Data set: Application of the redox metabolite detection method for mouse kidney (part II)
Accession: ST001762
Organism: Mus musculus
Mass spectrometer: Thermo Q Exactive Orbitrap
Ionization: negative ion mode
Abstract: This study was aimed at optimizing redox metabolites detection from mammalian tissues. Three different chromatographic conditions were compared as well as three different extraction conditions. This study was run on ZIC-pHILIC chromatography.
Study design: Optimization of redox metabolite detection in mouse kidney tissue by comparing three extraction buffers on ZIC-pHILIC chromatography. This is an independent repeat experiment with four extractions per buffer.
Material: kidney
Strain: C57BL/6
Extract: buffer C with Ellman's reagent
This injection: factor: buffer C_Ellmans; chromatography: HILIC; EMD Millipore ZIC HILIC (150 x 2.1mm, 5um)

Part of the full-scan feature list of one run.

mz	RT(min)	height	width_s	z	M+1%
242.057	11.39	1.6e5	18	-	-
449.082	11.39	1.1e5	14	-	-
339.037	11.41	4.5e5	21	-	-
368.060	11.41	1.9e5	12	1	13
367.052	11.41	1.8e5	24	-	-
289.068	11.41	9.0e4	13	1	30
263.041	11.43	1.0e6	20	1	9
483.127	11.43	6.2e5	12	-	-
380.048	11.43	1.4e5	18	-	-
315.545	11.43	1.1e5	14	-	-
163.062	11.43	8.9e4	61	-	-
166.023	11.43	8.5e4	50	-	-
127.999	11.43	8.4e4	15	-	-
149.097	11.43	7.9e4	48	-	-
505.109	11.45	1.5e5	12	-	-
241.072	11.45	1.5e5	13	-	-
535.084	11.45	1.3e5	12	2	55
261.073	11.46	3.2e5	12	1	12
197.977	11.46	2.4e5	17	-	-
197.997	11.46	2.3e5	13	-	-
433.104	11.46	2.1e5	14	1	21
102.056	11.46	1.1e5	19	-	-
74.994	11.46	1.1e5	58	-	-
295.108	11.46	9.9e4	14	-	-
632.100	11.48	3.8e5	13	1	33
382.093	11.48	1.1e5	13	1	29
190.036	11.50	1.1e6	13	1	8
143.108	11.50	1.1e6	9	-	-
361.019	11.50	2.8e5	23	-	-
285.024	11.50	2.3e5	17	-	-
304.079	11.50	1.7e5	12	1	3
216.048	11.50	1.3e5	13	-	-
331.070	11.50	1.1e5	10	-	-
290.099	11.53	3.4e5	12	1	22
172.958	11.53	2.4e5	39	-	-
403.113	11.53	2.2e5	14	-	-
407.065	11.53	1.3e5	11	-	-
383.001	11.53	9.2e4	19	-	-
247.057	11.53	8.2e4	13	-	-
321.055	11.53	7.9e4	7	-	-
129.019	11.57	8.8e5	11	-	-
205.035	11.57	6.2e5	28	-	-
90.971	11.57	4.3e5	152	-	-
353.005	11.57	3.9e5	12	1	10
278.015	11.57	2.1e5	13	-	-
189.088	11.57	1.6e5	13	-	-
175.999	11.57	1.6e5	13	-	-
144.975	11.57	1.5e5	56	-	-
260.125	11.57	1.4e5	15	-	-
169.087	11.57	7.8e4	28	-	-
221.030	11.59	2.0e5	13	-	-
91.022	11.61	8.6e5	35	-	-
106.996	11.61	8.1e5	43	-	-
78.959	11.61	5.9e5	17	-	-
296.026	11.61	1.4e5	16	-	-
158.944	11.61	1.1e5	35	-	-
224.916	11.61	8.0e4	11	-	-
210.972	11.64	7.2e5	20	-	-
255.985	11.64	1.5e5	16	1	25
262.953	11.64	1.5e5	16	-	-
208.947	11.64	9.8e4	13	-	-
150.963	11.64	8.6e4	15	-	-
353.037	11.66	1.1e5	11	-	-
200.965	11.68	4.0e5	11	-	-
265.020	11.68	3.5e5	16	1	14
281.015	11.68	3.4e5	16	-	-
110.970	11.68	2.1e5	13	-	-
289.949	11.68	1.1e5	13	1	30
116.960	11.68	1.0e5	56	-	-
290.986	11.68	8.9e4	17	2	40
188.939	11.68	8.2e4	22	-	-
321.131	11.70	1.8e5	15	-	-
270.939	11.72	2.3e5	14	-	-
89.991	11.72	1.8e5	17	-	-
186.965	11.72	1.3e5	15	-	-
366.928	11.72	1.2e5	14	-	-
244.952	11.72	9.6e4	17	-	-
288.950	11.74	8.8e5	16	-	-
204.999	11.75	5.1e5	22	1	7
313.004	11.75	4.9e5	34	1	9
588.076	11.75	2.9e5	13	1	19
287.953	11.75	2.5e5	14	-	-
582.981	11.75	1.9e5	18	1	29
209.976	11.75	1.9e5	20	-	-
229.959	11.75	1.2e5	54	-	-
348.917	11.75	8.0e4	12	-	-
168.964	11.79	6.4e5	20	-	-
351.057	11.79	4.0e5	13	1	17
390.982	11.79	2.0e5	14	1	11
216.981	11.79	1.8e5	24	-	-
157.087	11.79	1.2e5	65	-	-
359.003	11.79	1.1e5	11	-	-
208.937	11.79	1.1e5	11	-	-
293.534	11.79	1.0e5	14	-	-
575.077	11.79	8.9e4	19	1	31
140.978	11.79	7.8e4	22	-	-
667.066	11.81	8.0e4	14	1	45
273.002	11.82	7.6e5	13	1	6
305.069	11.82	6.3e5	14	2	24
194.906	11.82	3.1e5	30	-	-
339.027	11.82	2.5e5	15	-	-
247.057	11.82	1.8e5	14	-	-
264.942	11.82	1.6e5	10	-	-
633.129	11.82	1.4e5	14	1	44
312.008	11.82	1.3e5	34	-	-
361.009	11.82	1.3e5	19	-	-
709.116	11.82	1.1e5	13	-	-
238.892	11.82	1.1e5	11	-	-
187.008	11.82	9.4e4	11	-	-
306.067	11.82	8.7e4	6	-	-
238.901	11.82	7.9e4	12	-	-
153.992	11.82	7.9e4	13	-	-
174.937	11.86	4.6e5	11	-	-
98.956	11.86	3.0e5	13	-	-
370.970	11.86	2.8e5	9	-	-
194.937	11.86	2.4e5	13	-	-
216.918	11.86	2.3e5	20	-	-
275.017	11.86	1.7e5	21	-	-
282.953	11.86	1.5e5	9	-	-
116.983	11.86	1.2e5	26	-	-
285.988	11.86	1.0e5	10	-	-
218.905	11.86	1.0e5	9	-	-
306.998	11.86	8.6e4	8	-	-
252.915	11.88	1.8e5	9	-	-
186.004	11.90	1.0e6	20	-	-
216.015	11.90	6.6e5	17	-	-
118.942	11.90	6.5e5	20	-	-
288.987	11.90	3.6e5	9	-	-
272.992	11.90	3.1e5	9	1	2
124.017	11.90	2.8e5	11	-	-
665.217	11.90	2.2e5	15	-	-
158.935	11.90	2.1e5	15	-	-
304.982	11.90	1.9e5	8	-	-
270.925	11.90	1.6e5	9	-	-
336.869	11.90	1.1e5	12	-	-
118.041	11.90	1.0e5	37	-	-
303.998	11.90	1.0e5	10	-	-
463.004	11.90	1.0e5	7	-	-
492.932	11.90	1.0e5	8	-	-
348.903	11.90	9.8e4	7	-	-
224.907	11.90	9.4e4	12	-	-
272.883	11.90	8.4e4	13	-	-
336.859	11.92	1.3e5	12	-	-
154.015	11.93	1.0e6	17	-	-
151.040	11.93	2.8e5	172	-	-
153.991	11.93	2.7e5	13	-	-
142.015	11.93	2.7e5	20	-	-
128.997	11.93	2.3e5	162	-	-
80.965	11.93	1.9e5	52	-	-
131.035	11.93	1.3e5	65	-	-
220.147	11.93	7.7e4	7	-	-
442.017	11.97	6.1e5	19	1	28
365.037	11.97	3.0e5	14	-	-
294.993	11.97	2.4e5	10	-	-
339.918	11.97	1.6e5	9	-	-
201.986	11.97	1.4e5	9	-	-
372.971	11.97	1.3e5	8	-	-
223.028	11.97	9.2e4	7	-	-
371.067	11.97	8.6e4	14	-	-
538.912	11.97	8.1e4	7	-	-
548.992	11.97	7.8e4	7	-	-
197.974	12.01	8.8e5	9	-	-
84.009	12.01	6.6e5	91	-	-
197.970	12.01	4.8e5	22	-	-
197.955	12.01	2.8e5	17	-	-
198.011	12.01	2.2e5	7	-	-
459.906	12.01	2.2e5	28	-	-
610.045	12.01	1.0e5	7	-	-
239.060	12.01	9.9e4	11	-	-
265.148	12.01	9.8e4	7	-	-
318.095	12.01	9.7e4	7	-	-
339.037	12.01	9.4e4	7	-	-
371.975	12.01	9.1e4	7	-	-
299.910	12.01	8.4e4	7	-	-
319.932	12.01	8.4e4	7	-	-
397.966	12.01	8.2e4	7	-	-
157.014	12.04	7.3e5	15	-	-
281.248	12.04	4.1e5	7	1	26
317.936	12.04	4.0e5	13	-	-
129.092	12.04	2.7e5	534	-	-
198.062	12.04	2.6e5	11	-	-
276.558	12.04	2.0e5	7	-	-
94.993	12.04	1.5e5	39	-	-
287.923	12.04	1.4e5	7	-	-
241.217	12.04	1.3e5	7	-	-
365.926	12.04	1.2e5	7	-	-
221.964	12.04	1.1e5	7	-	-
325.083	12.04	9.7e4	7	-	-
311.168	12.04	9.4e4	9	-	-
153.993	12.08	5.9e5	17	-	-
317.946	12.08	5.5e5	18	-	-
554.125	12.08	4.0e5	12	1	24
125.995	12.08	3.1e5	17	-	-
197.967	12.08	2.9e5	15	-	-
154.996	12.08	2.6e5	13	-	-
124.987	12.08	2.1e5	13	-	-
277.959	12.08	1.6e5	6	-	-
241.145	12.08	1.1e5	6	-	-
425.081	12.08	9.5e4	6	-	-
338.989	12.10	1.1e6	18	1	11
124.994	12.11	8.6e5	22	-	-
198.001	12.11	8.0e5	26	-	-
360.971	12.11	2.3e5	16	-	-
123.986	12.11	2.1e5	20	-	-
305.069	12.11	1.1e5	6	-	-
223.133	12.11	1.1e5	6	-	-
307.151	12.11	1.0e5	6	-	-
297.912	12.15	1.0e6	19	-	-
460.900	12.15	7.2e5	35	1	16
136.994	12.15	6.8e5	24	-	-
135.986	12.15	5.5e5	24	-	-
325.933	12.15	2.6e5	6	-	-
281.969	12.15	2.6e5	17	-	-
235.942	12.15	2.6e5	6	-	-
426.022	12.15	2.5e5	9	-	-
239.060	12.15	1.6e5	6	-	-
319.031	12.15	1.0e5	6	-	-
484.018	12.17	1.1e5	9	-	-
394.965	12.19	6.7e5	10	1	20
318.512	12.19	2.3e5	10	-	-
138.986	12.19	2.1e5	13	-	-
293.937	12.19	2.0e5	16	-	-
277.959	12.19	1.4e5	6	-	-
462.036	12.19	1.4e5	6	-	-
462.926	12.19	1.3e5	9	1	5
357.083	12.19	1.2e5	6	-	-
230.530	12.22	6.5e5	11	2	20
153.993	12.22	5.2e5	13	-	-
440.945	12.22	3.8e5	12	-	-
169.992	12.22	3.3e5	19	-	-
253.944	12.22	3.2e5	22	1	2
298.912	12.22	1.7e5	9	-	-
492.103	12.22	1.6e5	11	-	-
280.207	12.22	1.3e5	6	-	-
256.236	12.22	1.1e5	6	-	-
198.003	12.26	8.6e5	26	-	-
462.067	12.26	7.4e5	10	1	11
264.952	12.26	7.3e5	46	-	-
604.071	12.26	3.0e5	13	1	8
638.033	12.26	3.0e5	13	-	-
409.173	12.26	2.4e5	7	-	-
275.964	12.26	2.2e5	19	-	-
640.143	12.26	1.6e5	15	-	-
241.217	12.26	1.4e5	9	-	-
286.933	12.26	1.4e5	31	-	-
262.153	12.26	1.3e5	6	-	-
437.905	12.26	1.2e5	6	-	-
275.935	12.26	1.1e5	13	-	-
259.961	12.29	5.9e5	20	1	9
369.000	12.29	2.5e5	13	-	-
128.035	12.29	2.1e5	96	-	-
263.041	12.29	1.6e5	31	-	-
339.928	12.29	1.6e5	13	-	-
361.909	12.29	1.4e5	7	-	-
237.125	12.29	1.4e5	9	-	-
242.063	12.29	1.2e5	7	-	-
221.964	12.29	1.2e5	7	-	-
418.950	12.29	1.2e5	7	-	-
237.966	12.29	9.5e4	9	-	-
390.116	12.29	9.1e4	7	-	-
359.908	12.29	9.1e4	9	-	-
357.084	12.29	8.6e4	7	-	-
505.987	12.29	8.5e4	7	-	-
265.148	12.29	8.2e4	7	-	-
143.108	12.33	1.1e6	41	-	-
394.965	12.33	7.1e5	4	1	18
404.131	12.33	3.8e5	12	-	-
101.061	12.33	3.0e5	547	-	-
224.083	12.33	1.1e5	5	-	-
241.145	12.33	1.0e5	7	-	-
118.041	12.33	9.9e4	70	-	-
413.204	12.33	9.7e4	10	-	-
287.923	12.33	9.1e4	7	-	-
319.567	12.33	9.0e4	7	-	-
250.145	12.33	8.6e4	7	-	-
257.981	12.33	8.6e4	7	-	-
484.048	12.33	8.2e4	13	-	-
90.971	12.37	5.2e5	48	-	-
80.965	12.37	2.1e5	188	-	-
197.914	12.37	1.7e5	9	-	-
71.014	12.37	1.3e5	108	-	-
174.947	12.37	1.2e5	74	-	-
221.182	12.37	8.2e4	5	-	-
117.019	12.40	4.6e5	33	-	-
427.184	12.40	1.4e5	12	1	22
143.071	12.40	1.3e5	98	-	-
144.111	12.40	1.1e5	272	-	-
426.113	12.40	1.0e5	5	-	-
171.066	12.40	1.0e5	423	-	-
119.050	12.40	8.8e4	13	-	-
91.040	12.40	8.6e4	7	-	-
198.063	12.40	7.8e4	7	-	-
625.189	12.44	4.2e5	14	-	-
161.009	12.44	1.5e5	20	-	-
740.191	12.44	1.4e5	11	1	55
121.041	12.44	1.2e5	35	-	-
399.010	12.44	9.9e4	8	-	-
118.952	12.44	9.6e4	94	-	-
122.968	12.48	3.8e5	24	-	-
158.944	12.48	1.7e5	141	-	-
262.907	12.48	1.0e5	12	-	-
364.991	12.49	2.2e5	8	-	-
351.057	12.49	1.4e5	7	-	-
257.982	12.49	9.4e4	5	-	-
96.977	12.55	1.7e5	20	-	-
131.035	12.55	8.2e4	175	-	-
152.927	12.55	7.7e4	104	-	-
100.986	12.58	8.0e5	199	-	-
229.959	12.58	3.8e5	33	1	12
138.942	12.62	7.9e4	13	-	-
351.057	12.66	6.9e5	4	-	-
367.052	12.66	3.5e5	4	-	-
135.971	12.66	2.9e5	180	-	-
172.025	12.66	2.0e5	24	-	-
392.048	12.66	2.0e5	4	-	-
125.024	12.66	1.5e5	30	-	-
312.036	12.66	1.5e5	17	-	-
168.991	12.66	1.4e5	17	-	-
96.960	12.66	1.4e5	13	-	-
278.999	12.66	1.3e5	5	-	-
253.002	12.66	8.3e4	4	-	-
116.983	12.69	1.0e6	17	-	-
85.030	12.69	4.5e5	17	-	-
78.959	12.69	2.4e5	13	-	-
346.056	12.73	9.2e5	4	1	12
146.046	12.73	8.6e5	11	-	-
179.056	12.73	8.6e5	11	-	-
458.903	12.73	6.2e5	4	-	-
171.006	12.73	6.1e5	9	-	-
133.014	12.73	6.0e5	13	-	-
115.004	12.73	5.8e5	13	-	-
132.030	12.73	3.9e5	13	-	-
207.015	12.73	3.6e5	9	-	-
367.052	12.73	3.4e5	4	-	-
362.052	12.73	3.3e5	3	-	-
140.012	12.73	3.3e5	13	-	-
460.900	12.73	3.1e5	4	-	-
87.009	12.73	2.6e5	128	-	-
209.030	12.73	2.4e5	39	-	-
426.023	12.73	2.3e5	4	-	-
397.965	12.73	1.9e5	4	-	-
347.039	12.73	1.8e5	5	-	-
278.999	12.73	1.5e5	4	-	-
274.950	12.73	1.1e5	10	-	-
259.022	12.73	1.0e5	4	-	-
200.994	12.73	9.4e4	15	-	-
174.017	12.73	8.9e4	57	-	-
163.025	12.73	8.7e4	87	-	-
601.010	12.77	9.6e5	15	1	13
341.060	12.77	4.6e5	14	1	10
361.042	12.77	2.0e5	12	-	-
261.007	12.77	1.9e5	19	-	-
113.024	12.77	1.8e5	22	-	-
289.512	12.77	8.7e4	11	-	-
359.990	12.77	8.2e4	15	-	-
622.994	12.79	4.3e5	15	-	-
116.929	12.80	6.0e5	39	-	-
237.871	12.80	1.0e5	11	-	-
644.976	12.80	1.0e5	16	1	25
612.002	12.80	9.9e4	11	-	-
616.978	12.80	9.6e4	14	1	29
720.971	12.80	8.3e4	17	-	-
313.004	12.80	8.2e4	41	-	-
698.990	12.80	8.1e4	13	-	-
426.023	12.82	6.3e5	4	-	-
347.039	12.82	5.7e5	8	-	-
316.991	12.82	4.5e5	9	-	-
289.010	12.82	4.4e5	14	1	5
288.917	12.82	4.0e5	4	-	-
323.029	12.82	3.6e5	4	1	20
402.995	12.82	3.2e5	13	-	-
367.052	12.82	3.0e5	4	-	-
321.984	12.82	1.9e5	4	-	-
259.022	12.82	1.7e5	7	-	-
368.038	12.82	1.4e5	9	-	-
254.991	12.82	1.3e5	4	-	-
442.018	12.82	1.2e5	4	-	-
278.999	12.82	1.1e5	7	-	-
361.019	12.82	9.4e4	7	-	-
234.872	12.84	1.1e5	12	-	-
238.870	12.84	1.1e5	14	-	-
638.962	12.84	8.8e4	15	-	-
236.870	12.84	7.8e4	12	-	-
347.026	12.86	4.4e5	15	1	13
231.992	12.87	1.4e5	25	1	12
189.004	12.95	8.9e5	17	1	7
122.968	12.95	3.9e5	20	-	-
124.007	12.95	2.7e5	9	-	-
187.966	12.95	2.2e5	20	-	-
367.052	12.95	1.2e5	4	-	-
143.108	12.98	8.7e5	15	-	-
131.083	12.98	1.3e5	20	-	-
394.965	13.06	2.9e5	4	-	-
129.019	13.09	5.9e5	9	-	-
345.215	13.09	7.8e4	19	-	-
394.965	13.15	5.1e5	3	1	16
145.014	13.17	2.1e5	110	-	-
90.971	13.20	5.2e5	22	-	-
224.916	13.20	1.7e5	85	-	-
127.004	13.20	8.2e4	28	-	-
